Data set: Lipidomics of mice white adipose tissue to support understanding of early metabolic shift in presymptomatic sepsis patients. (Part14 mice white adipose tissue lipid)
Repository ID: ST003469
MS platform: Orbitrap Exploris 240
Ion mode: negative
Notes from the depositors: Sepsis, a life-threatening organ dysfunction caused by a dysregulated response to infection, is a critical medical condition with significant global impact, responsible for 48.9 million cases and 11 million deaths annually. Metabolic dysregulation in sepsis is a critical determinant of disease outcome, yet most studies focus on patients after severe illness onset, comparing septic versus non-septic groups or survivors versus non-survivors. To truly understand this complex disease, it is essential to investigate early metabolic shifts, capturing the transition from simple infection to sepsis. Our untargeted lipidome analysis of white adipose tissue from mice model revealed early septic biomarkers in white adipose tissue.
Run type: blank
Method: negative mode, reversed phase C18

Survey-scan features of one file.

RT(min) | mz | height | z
13.46 | 677.545 | 5.6e4 | -
13.48 | 620.219 | 6.0e4 | -
13.49 | 692.340 | 1.3e5 | -
13.49 | 327.921 | 7.4e4 | -
13.53 | 259.934 | 9.2e4 | -
13.57 | 448.100 | 6.0e4 | -
13.60 | 444.106 | 1.7e5 | -
13.62 | 1242.277 | 6.3e4 | -
13.63 | 1254.148 | 3.3e5 | 1
13.63 | 1264.177 | 2.2e5 | 1
13.63 | 1252.149 | 2.0e5 | 1
13.63 | 1173.289 | 1.5e5 | 1
13.63 | 1262.177 | 1.5e5 | 1
13.63 | 1243.259 | 1.1e5 | 1
13.63 | 1165.258 | 6.7e4 | 1
13.66 | 254.917 | 5.6e4 | -
13.92 | 737.593 | 8.1e4 | 1
13.95 | 1328.167 | 2.4e5 | 1
13.95 | 1248.310 | 1.3e5 | 1
13.95 | 1326.167 | 1.3e5 | 1
13.95 | 1337.198 | 1.2e5 | 1
13.95 | 1336.198 | 9.1e4 | -
13.95 | 1247.309 | 8.6e4 | -
13.95 | 1317.278 | 7.6e4 | 1
14.08 | 637.589 | 8.4e4 | 1
14.11 | 720.371 | 9.7e4 | 1
14.22 | 1402.185 | 1.4e5 | 1
14.22 | 1412.216 | 9.8e4 | 1
14.22 | 1401.187 | 9.6e4 | -
14.22 | 1400.186 | 6.8e4 | -
14.22 | 1410.217 | 6.5e4 | 1
14.25 | 244.895 | 9.9e4 | -
14.28 | 339.916 | 6.5e4 | -
14.29 | 242.898 | 1.4e5 | -
14.29 | 756.372 | 8.5e4 | 1
14.37 | 581.562 | 6.0e4 | -
14.40 | 688.263 | 8.3e4 | -
14.42 | 690.261 | 6.0e4 | -
14.48 | 1476.206 | 8.8e4 | 1
14.62 | 748.402 | 9.0e4 | 1
14.80 | 786.401 | 6.5e4 | -
14.87 | 609.593 | 1.3e5 | 1
14.87 | 394.891 | 5.9e4 | -
14.94 | 310.906 | 6.6e4 | -
15.09 | 776.433 | 6.0e4 | 1
15.13 | 730.310 | 8.4e4 | 1
15.17 | 732.308 | 6.7e4 | -
15.52 | 768.708 | 6.4e4 | -
15.90 | 436.877 | 7.1e4 | -
15.92 | 796.739 | 6.7e4 | 1
16.02 | 805.623 | 5.9e4 | -
16.07 | 504.864 | 6.0e4 | -
16.24 | 824.771 | 5.9e4 | 1
16.85 | 877.663 | 9.9e4 | 1
16.86 | 491.359 | 1.9e5 | 1
16.87 | 410.812 | 6.4e4 | -
16.89 | 919.708 | 1.4e5 | 1
16.89 | 395.908 | 7.7e4 | -
16.89 | 488.828 | 7.2e4 | -
16.89 | 329.085 | 6.4e4 | -
16.90 | 514.893 | 1.4e5 | -
16.90 | 377.273 | 1.3e5 | 1
16.90 | 368.889 | 1.0e5 | -
16.90 | 718.855 | 6.2e4 | -
16.91 | 609.557 | 6.6e4 | -
17.31 | 303.939 | 1.3e5 | -
17.32 | 305.936 | 9.1e4 | -
17.62 | 430.928 | 6.2e4 | -
18.83 | 421.226 | 1.3e5 | -
18.91 | 312.172 | 7.8e4 | -
18.91 | 223.985 | 5.9e4 | -
19.00 | 277.184 | 7.6e4 | -
19.06 | 407.187 | 6.9e4 | -
19.08 | 357.878 | 6.3e4 | -
19.09 | 326.188 | 8.9e4 | -
19.17 | 291.200 | 6.2e4 | -
19.23 | 393.171 | 1.0e5 | -
19.25 | 265.148 | 7.8e4 | -
19.25 | 298.887 | 6.6e4 | -
19.34 | 546.182 | 7.0e4 | -
19.53 | 379.156 | 9.4e4 | -
19.68 | 255.922 | 7.5e4 | -
19.69 | 296.890 | 1.0e5 | -
19.81 | 544.185 | 8.7e4 | -
19.85 | 394.891 | 1.0e5 | -
19.91 | 228.903 | 7.0e4 | -
19.99 | 391.897 | 8.4e4 | -
20.01 | 326.903 | 6.3e4 | -
20.07 | 212.911 | 1.1e5 | -
20.33 | 271.921 | 1.3e5 | -
20.33 | 527.872 | 8.6e4 | -
20.33 | 281.950 | 6.3e4 | -
20.34 | 461.159 | 6.3e4 | -
20.35 | 394.891 | 1.2e5 | -
20.36 | 459.884 | 8.4e4 | -
20.36 | 264.030 | 6.0e4 | -
20.44 | 636.827 | 7.9e4 | -
20.47 | 401.925 | 1.6e5 | -
20.52 | 394.891 | 1.2e5 | -
20.52 | 326.903 | 6.9e4 | -
20.53 | 435.894 | 1.3e5 | -
20.60 | 432.865 | 6.9e4 | -
20.62 | 731.833 | 6.9e4 | -
20.66 | 537.901 | 1.3e5 | -
20.66 | 526.855 | 6.3e4 | -
20.68 | 571.869 | 6.0e4 | -
20.70 | 201.941 | 6.0e4 | -
20.75 | 333.938 | 2.2e5 | -
20.75 | 323.909 | 1.3e5 | -
20.77 | 325.906 | 5.8e4 | -
20.78 | 595.859 | 8.5e4 | -
20.79 | 469.913 | 1.5e5 | -
20.79 | 553.873 | 5.6e4 | 3
20.82 | 663.846 | 7.4e4 | -
20.87 | 265.951 | 2.1e5 | -
20.92 | 231.932 | 2.2e5 | -
20.93 | 367.906 | 2.1e5 | 1
20.93 | 299.919 | 1.1e5 | -
20.95 | 568.840 | 8.7e4 | -
20.95 | 361.872 | 6.0e4 | -
20.96 | 238.932 | 3.2e5 | -
20.96 | 308.917 | 1.1e5 | -
20.96 | 502.850 | 7.4e4 | -
20.96 | 364.877 | 6.9e4 | -
20.97 | 374.906 | 2.3e5 | -
20.97 | 240.929 | 1.2e5 | -
20.97 | 376.903 | 8.9e4 | -
20.97 | 512.878 | 8.6e4 | -
20.97 | 648.853 | 8.4e4 | -
20.97 | 444.891 | 8.1e4 | -
20.97 | 633.821 | 8.0e4 | -
20.97 | 500.852 | 7.4e4 | -
20.97 | 704.814 | 6.3e4 | -
20.97 | 243.956 | 6.0e4 | -
20.99 | 442.894 | 2.4e5 | -
20.99 | 510.881 | 2.4e5 | -
20.99 | 646.856 | 2.1e5 | -
20.99 | 503.881 | 1.5e5 | -
20.99 | 605.888 | 1.3e5 | -
20.99 | 673.874 | 1.2e5 | -
20.99 | 580.866 | 9.9e4 | -
20.99 | 204.940 | 9.0e4 | -
20.99 | 311.944 | 8.8e4 | -
20.99 | 701.809 | 6.8e4 | -
20.99 | 202.940 | 6.6e4 | -
20.99 | 497.846 | 6.5e4 | -
20.99 | 354.909 | 6.3e4 | -
21.00 | 306.919 | 3.7e5 | -
21.00 | 578.869 | 2.5e5 | -
21.00 | 714.843 | 2.0e5 | -
21.00 | 782.830 | 1.6e5 | -
21.00 | 352.912 | 1.3e5 | -
21.00 | 730.820 | 1.2e5 | -
21.00 | 918.806 | 1.2e5 | -
21.00 | 379.931 | 1.0e5 | -
21.00 | 741.860 | 1.0e5 | -
21.00 | 825.820 | 9.7e4 | 1
21.00 | 556.874 | 9.2e4 | -
21.00 | 961.794 | 8.0e4 | -
21.00 | 986.793 | 7.9e4 | -
21.00 | 284.925 | 7.6e4 | -
21.00 | 877.836 | 7.3e4 | -
21.00 | 624.861 | 7.2e4 | -
21.00 | 639.856 | 7.1e4 | -
21.00 | 565.834 | 6.8e4 | -
21.01 | 439.888 | 4.3e5 | -
21.01 | 507.876 | 3.1e5 | -
21.01 | 203.087 | 3.1e5 | -
21.01 | 643.850 | 2.8e5 | -
21.01 | 711.837 | 2.6e5 | -
21.01 | 779.824 | 2.5e5 | -
21.01 | 575.863 | 2.3e5 | -
21.01 | 757.831 | 1.3e5 | 1
21.01 | 624.803 | 1.3e5 | -
21.01 | 727.812 | 1.0e5 | -
21.01 | 689.845 | 9.9e4 | -
21.01 | 692.791 | 9.6e4 | -
21.01 | 795.800 | 8.8e4 | -
21.01 | 980.776 | 7.2e4 | -
21.01 | 303.913 | 7.1e4 | -
21.01 | 488.887 | 6.9e4 | -
21.01 | 591.837 | 6.3e4 | -
21.01 | 837.785 | 5.9e4 | -
21.02 | 235.926 | 1.4e6 | -
21.02 | 202.079 | 1.1e6 | 1
21.02 | 371.901 | 5.2e5 | -
21.02 | 566.903 | 4.5e5 | 1
21.02 | 430.928 | 4.0e5 | 1
21.02 | 498.915 | 3.6e5 | 1
21.02 | 860.846 | 2.9e5 | -
21.02 | 876.822 | 2.2e5 | -
21.02 | 847.812 | 2.0e5 | 1
21.02 | 400.909 | 1.9e5 | -
21.02 | 838.852 | 1.7e5 | -
21.02 | 944.808 | 1.7e5 | -
21.02 | 850.817 | 1.3e5 | -
21.02 | 990.803 | 1.3e5 | 1
21.02 | 556.816 | 1.2e5 | -
21.02 | 1006.780 | 1.2e5 | -
21.02 | 1058.790 | 1.2e5 | -
